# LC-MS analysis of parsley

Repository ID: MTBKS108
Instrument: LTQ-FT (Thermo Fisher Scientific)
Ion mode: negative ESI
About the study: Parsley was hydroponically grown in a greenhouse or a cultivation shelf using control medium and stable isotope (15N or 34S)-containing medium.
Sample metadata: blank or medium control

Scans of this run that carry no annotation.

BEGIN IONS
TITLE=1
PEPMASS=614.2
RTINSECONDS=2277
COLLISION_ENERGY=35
514.8 999
590.2 787
567.8 764
606.2 499
537.7 445
614.0 442
611.1 394
596.2 312
594.3 297
578.0 282
571.0 269
529.0 245
568.8 245
END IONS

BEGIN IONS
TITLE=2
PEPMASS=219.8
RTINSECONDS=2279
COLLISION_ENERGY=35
201.9 999
201.1 976
176.0 222
219.8 175
174.9 152
182.0 42
131.8 33
147.6 32
92.9 25
END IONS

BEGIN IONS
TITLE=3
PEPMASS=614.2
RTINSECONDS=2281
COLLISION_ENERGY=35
596.1 999
568.0 793
596.9 355
578.0 245
569.7 235
548.9 218
517.9 213
570.9 211
484.1 178
558.6 159
524.9 88
END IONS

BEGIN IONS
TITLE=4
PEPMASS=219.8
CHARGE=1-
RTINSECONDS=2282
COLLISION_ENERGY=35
201.2 999
201.9 611
204.9 85
219.8 48
175.5 46
203.1 41
END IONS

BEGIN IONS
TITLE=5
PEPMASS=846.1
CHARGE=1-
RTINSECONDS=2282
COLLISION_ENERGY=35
846.1 999
827.5 819
773.1 733
729.9 576
755.7 484
837.3 182
END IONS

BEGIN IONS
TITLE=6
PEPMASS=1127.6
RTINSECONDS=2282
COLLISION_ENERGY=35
1127.7 999
1110.0 126
END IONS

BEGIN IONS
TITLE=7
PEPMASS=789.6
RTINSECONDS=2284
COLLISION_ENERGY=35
743.9 999
742.6 735
789.8 375
679.1 347
713.8 339
705.8 186
END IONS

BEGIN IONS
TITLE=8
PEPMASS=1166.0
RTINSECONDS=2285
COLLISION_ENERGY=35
1006.1 999
1125.5 337
1149.6 155
788.3 83
806.0 78
1130.1 30
END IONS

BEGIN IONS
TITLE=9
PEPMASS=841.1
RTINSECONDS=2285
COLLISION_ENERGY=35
841.1 999
805.0 371
808.6 358
823.0 281
710.9 75
794.8 53
END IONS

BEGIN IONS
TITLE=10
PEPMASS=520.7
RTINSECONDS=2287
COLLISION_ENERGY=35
497.7 999
512.4 812
477.4 571
453.0 450
521.1 388
447.4 371
463.7 366
387.7 241
475.1 206
503.9 171
502.2 157
424.3 121
503.1 120
211.0 92
END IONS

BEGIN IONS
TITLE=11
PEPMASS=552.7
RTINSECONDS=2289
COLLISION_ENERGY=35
534.8 999
544.5 631
509.1 582
491.3 509
552.9 467
479.0 372
484.8 325
488.9 324
532.1 310
506.1 286
526.0 283
438.1 269
463.7 210
378.1 182
320.2 135
537.9 87
421.2 67
END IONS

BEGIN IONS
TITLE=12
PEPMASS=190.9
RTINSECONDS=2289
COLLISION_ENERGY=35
173.0 999
147.0 454
END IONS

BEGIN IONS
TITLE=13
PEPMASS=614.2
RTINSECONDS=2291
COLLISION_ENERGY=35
568.0 999
597.2 821
571.0 707
518.1 619
354.8 449
311.3 352
596.1 259
273.2 221
329.9 209
555.5 183
577.0 161
495.0 139
550.0 139
551.7 119
414.0 110
END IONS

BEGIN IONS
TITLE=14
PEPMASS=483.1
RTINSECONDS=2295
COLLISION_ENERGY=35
464.9 999
465.7 694
437.0 656
352.2 478
387.1 435
459.3 415
457.7 238
315.3 207
423.2 175
391.5 172
226.1 149
409.8 129
439.0 124
393.6 98
337.1 82
436.1 82
END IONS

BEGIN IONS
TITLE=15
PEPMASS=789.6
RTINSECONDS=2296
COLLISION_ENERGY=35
756.2 999
769.2 149
726.9 123
744.6 101
762.6 92
731.3 86
730.2 79
705.1 70
761.0 54
746.0 51
766.8 44
771.8 39
END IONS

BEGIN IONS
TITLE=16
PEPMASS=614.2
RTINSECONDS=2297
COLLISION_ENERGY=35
604.4 999
597.0 970
578.1 813
570.8 776
525.8 673
552.2 661
614.1 654
595.8 644
304.7 591
522.0 517
548.5 421
546.3 379
569.9 350
605.4 305
509.8 259
541.6 250
530.0 231
533.1 185
466.0 152
296.0 128
598.8 120
592.8 113
END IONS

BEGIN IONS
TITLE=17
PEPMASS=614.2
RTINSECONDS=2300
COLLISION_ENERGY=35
568.0 999
595.6 565
478.7 384
572.5 364
569.5 357
578.0 340
551.9 323
603.8 300
570.3 260
543.4 253
531.7 238
463.7 189
586.8 135
557.0 109
523.9 79
596.6 62
END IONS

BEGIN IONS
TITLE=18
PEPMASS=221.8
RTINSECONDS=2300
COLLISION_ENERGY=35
203.8 999
179.2 99
176.9 82
93.0 59
206.2 53
204.8 50
221.7 47
176.1 32
178.2 22
END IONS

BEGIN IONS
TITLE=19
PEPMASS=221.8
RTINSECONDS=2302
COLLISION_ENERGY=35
204.0 999
203.3 548
178.0 219
185.9 121
221.9 110
177.2 67
206.4 55
207.1 47
194.2 27
END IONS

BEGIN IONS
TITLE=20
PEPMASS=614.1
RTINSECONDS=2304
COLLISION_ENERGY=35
595.8 999
605.1 609
583.1 264
597.8 254
613.8 230
545.7 224
567.7 187
570.9 182
599.0 119
482.0 110
381.6 83
559.8 72
584.5 41
END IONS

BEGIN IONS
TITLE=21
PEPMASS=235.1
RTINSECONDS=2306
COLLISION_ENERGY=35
217.0 999
191.1 31
END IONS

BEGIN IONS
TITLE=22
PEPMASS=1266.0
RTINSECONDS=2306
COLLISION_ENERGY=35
1106.2 999
1206.4 393
1238.1 358
1265.8 115
END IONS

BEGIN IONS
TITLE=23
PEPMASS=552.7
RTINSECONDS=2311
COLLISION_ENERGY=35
534.2 999
535.0 926
514.5 684
465.0 427
482.2 347
422.8 258
532.8 227
484.8 217
545.0 211
505.2 188
439.5 188
410.2 183
509.5 154
467.9 149
478.8 142
552.7 142
544.3 108
528.9 102
481.5 91
507.5 85
506.8 57
END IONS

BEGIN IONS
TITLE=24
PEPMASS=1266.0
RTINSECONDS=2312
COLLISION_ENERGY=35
1106.0 999
1201.8 302
1266.1 136
END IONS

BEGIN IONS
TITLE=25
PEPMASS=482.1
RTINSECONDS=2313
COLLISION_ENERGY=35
435.3 999
449.8 799
473.9 701
436.0 608
420.2 431
445.9 405
402.1 259
464.2 256
323.9 243
445.2 221
437.6 207
379.0 194
246.0 188
466.0 167
309.1 150
408.5 141
366.4 135
270.2 117
395.2 100
459.2 76
166.3 76
413.9 35
END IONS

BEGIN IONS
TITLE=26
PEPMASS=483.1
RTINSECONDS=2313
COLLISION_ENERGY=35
436.8 999
474.8 719
429.3 426
464.8 379
439.1 350
460.0 198
439.9 164
394.9 163
407.0 140
313.2 139
311.0 135
336.6 115
465.5 105
447.3 82
404.1 50
392.9 35
400.8 35
END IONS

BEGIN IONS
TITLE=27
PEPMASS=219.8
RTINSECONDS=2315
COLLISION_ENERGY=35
201.1 999
202.0 449
219.7 106
175.2 89
204.8 62
184.0 28
177.3 22
202.9 22
173.1 22
END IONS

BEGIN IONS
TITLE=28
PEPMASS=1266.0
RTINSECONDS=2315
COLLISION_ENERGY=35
1006.3 999
1256.5 242
1265.7 169
END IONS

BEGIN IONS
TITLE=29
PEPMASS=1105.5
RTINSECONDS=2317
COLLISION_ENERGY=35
1075.2 999
1013.2 923
1086.4 625
1047.3 549
END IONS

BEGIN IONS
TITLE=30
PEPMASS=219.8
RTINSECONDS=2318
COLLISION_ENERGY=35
201.1 999
202.0 476
219.8 122
175.0 40
203.0 39
175.8 34
185.2 23
END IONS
